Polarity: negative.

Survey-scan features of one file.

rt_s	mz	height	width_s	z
555	168.992	6.1e0	7	-
556	270.862	1.4e1	9	-
556	233.820	6.6e0	5	-
557	140.900	1.9e1	31	-
557	117.927	1.9e1	10	-
558	189.888	8.1e0	12	-
559	693.329	3.0e1	12	-
559	143.898	2.0e1	40	-
559	447.825	5.9e0	10	-
560	408.718	5.1e0	7	-
561	148.903	2.2e1	21	-
562	401.810	1.3e1	8	-
562	247.938	7.1e0	14	-
563	164.891	2.5e1	7	-
563	248.946	1.2e1	8	-
563	260.818	1.0e1	6	-
563	318.755	6.9e0	9	-
563	187.944	4.3e0	7	-
563	323.777	4.1e0	7	-
564	144.897	1.7e1	12	-
565	145.900	1.1e1	10	-
565	429.808	9.1e0	14	-
565	129.930	4.1e0	10	-
566	143.901	2.2e1	18	-
566	190.884	1.3e1	7	-
566	248.941	8.5e0	4	-
566	420.797	4.1e0	10	-
568	117.930	1.7e1	19	-
568	100.937	1.6e1	18	-
568	189.888	8.6e0	14	-
568	271.873	4.1e0	6	-
569	264.821	8.1e0	12	-
572	262.819	1.3e1	14	-
572	308.779	9.1e0	14	-
572	298.802	7.4e0	6	-
574	144.898	2.4e1	19	-
574	246.936	1.2e1	8	-
574	190.927	7.3e0	6	-
574	177.864	5.1e0	8	-
575	240.873	6.1e0	17	-
